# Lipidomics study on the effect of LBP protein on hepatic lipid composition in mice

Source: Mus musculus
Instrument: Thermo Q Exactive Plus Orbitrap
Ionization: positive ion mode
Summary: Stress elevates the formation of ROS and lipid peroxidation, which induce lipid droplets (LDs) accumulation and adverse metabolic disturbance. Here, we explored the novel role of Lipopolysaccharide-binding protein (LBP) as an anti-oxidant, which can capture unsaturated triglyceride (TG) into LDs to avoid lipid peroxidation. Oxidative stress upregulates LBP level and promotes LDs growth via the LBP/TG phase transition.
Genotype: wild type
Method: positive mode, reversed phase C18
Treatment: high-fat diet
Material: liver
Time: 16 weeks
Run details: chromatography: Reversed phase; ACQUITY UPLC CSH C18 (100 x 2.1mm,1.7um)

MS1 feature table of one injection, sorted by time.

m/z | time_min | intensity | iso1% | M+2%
203.1515 | 10.74 | 1.3e6 | 15 | -
835.1036 | 10.74 | 1.1e6 | - | -
203.1577 | 10.74 | 8.8e5 | - | -
203.4023 | 10.74 | 6.6e5 | - | -
871.6700 | 10.74 | 6.1e5 | 56 | -
767.6054 | 10.74 | 5.8e5 | - | -
203.4084 | 10.74 | 4.3e5 | - | -
856.6573 | 10.74 | 3.9e5 | 42 | -
896.5706 | 10.74 | 3.3e5 | 62 | -
1157.2410 | 10.74 | 3.2e5 | - | -
301.5423 | 10.74 | 3.1e5 | - | -
508.5836 | 10.74 | 3.0e5 | - | -
1168.2315 | 10.74 | 3.0e5 | - | -
1580.1606 | 10.74 | 2.9e5 | - | -
919.5785 | 10.74 | 2.7e5 | 57 | -
208.6470 | 10.74 | 2.4e5 | - | -
823.6051 | 10.74 | 2.1e5 | - | -
208.6532 | 10.74 | 1.6e5 | - | -
865.5817 | 10.74 | 1.5e5 | - | -
373.2966 | 10.74 | 1.4e5 | - | -
263.1651 | 10.74 | 1.3e5 | - | -
208.8981 | 10.74 | 1.2e5 | - | -
323.2231 | 10.74 | 1.1e5 | - | -
207.1390 | 10.74 | 1.1e5 | - | -
298.2753 | 10.74 | 9.7e4 | - | -
556.4450 | 10.74 | 9.0e4 | - | -
794.6092 | 10.76 | 1.5e6 | 57 | -
835.2861 | 10.76 | 4.0e5 | - | -
1578.1491 | 10.76 | 3.6e5 | - | -
1556.1679 | 10.76 | 3.2e5 | - | -
747.9255 | 10.76 | 3.2e5 | 80 | -
816.5900 | 10.76 | 2.6e5 | - | -
1501.9498 | 10.76 | 2.6e5 | 60 | -
1145.1926 | 10.76 | 2.0e5 | - | -
1438.8831 | 10.76 | 2.0e5 | - | -
805.5557 | 10.76 | 1.8e5 | - | -
274.1660 | 10.76 | 1.7e5 | - | -
201.1130 | 10.76 | 1.1e5 | - | -
285.1708 | 10.76 | 1.1e5 | - | -
307.2280 | 10.76 | 1.0e5 | - | -
255.1967 | 10.76 | 1.0e5 | - | -
356.2899 | 10.76 | 1.0e5 | - | -
462.3444 | 10.76 | 8.9e4 | - | -
530.4078 | 10.76 | 8.3e4 | - | -
213.1494 | 10.76 | 7.9e4 | - | -
230.1401 | 10.76 | 7.4e4 | - | -
796.5854 | 10.78 | 1.6e6 | 54 | 15
1473.9200 | 10.78 | 1.2e6 | 92 | 35
798.5442 | 10.78 | 7.3e5 | 68 | -
1488.1051 | 10.78 | 5.9e5 | 85 | -
603.5376 | 10.78 | 5.3e5 | - | -
782.5113 | 10.78 | 5.1e5 | - | -
1510.0854 | 10.78 | 4.6e5 | 84 | -
850.4946 | 10.78 | 3.0e5 | - | -
845.6763 | 10.78 | 3.0e5 | - | -
828.5091 | 10.78 | 2.7e5 | - | -
1494.8454 | 10.78 | 2.0e5 | - | -
300.2181 | 10.78 | 1.1e5 | - | -
221.1547 | 10.78 | 9.5e4 | - | -
292.2283 | 10.78 | 8.6e4 | - | -
560.4184 | 10.78 | 7.4e4 | - | -
800.6201 | 10.80 | 1.7e6 | 43 | -
742.5760 | 10.80 | 1.1e6 | 38 | -
761.9246 | 10.80 | 5.0e5 | 94 | -
856.5089 | 10.80 | 4.9e5 | 43 | -
822.6016 | 10.80 | 4.5e5 | - | -
1133.7003 | 10.80 | 3.4e5 | 95 | -
820.5264 | 10.80 | 1.7e5 | - | -
924.4957 | 10.80 | 1.7e5 | 72 | -
918.4794 | 10.80 | 1.7e5 | - | -
864.5751 | 10.80 | 1.6e5 | - | -
866.4651 | 10.80 | 1.6e5 | - | -
844.4821 | 10.80 | 1.5e5 | - | -
269.1759 | 10.80 | 1.2e5 | - | -
586.5433 | 10.80 | 1.1e5 | - | -
537.5381 | 10.80 | 9.2e4 | - | -
221.1183 | 10.80 | 8.9e4 | - | -
846.6020 | 10.82 | 1.3e6 | 50 | 19
452.4845 | 10.82 | 5.5e5 | 34 | -
540.5373 | 10.82 | 4.6e5 | 39 | -
562.5194 | 10.82 | 4.1e5 | - | -
894.3007 | 10.82 | 2.4e5 | - | -
290.2702 | 10.82 | 7.2e4 | - | -
797.6583 | 10.85 | 2.0e5 | - | -
768.5927 | 10.87 | 8.4e5 | 43 | -
779.5821 | 10.87 | 2.9e5 | - | -
1253.8162 | 10.87 | 1.5e5 | - | -
822.5420 | 10.87 | 7.7e4 | - | -
679.4741 | 10.92 | 1.3e6 | 54 | -
1072.3142 | 10.92 | 1.1e6 | 101 | 93
1099.3253 | 10.92 | 1.9e5 | 109 | -
434.8545 | 10.92 | 7.2e4 | - | -
665.5139 | 10.94 | 1.3e6 | 41 | 12
508.5844 | 10.94 | 9.5e5 | 38 | -
660.5596 | 10.94 | 9.1e5 | 47 | -
876.8053 | 10.94 | 7.2e5 | 48 | -
681.4892 | 10.94 | 5.5e5 | 32 | -
874.7901 | 10.94 | 5.3e5 | - | -
226.9527 | 10.94 | 5.1e5 | - | -
304.8959 | 10.94 | 2.7e5 | - | -
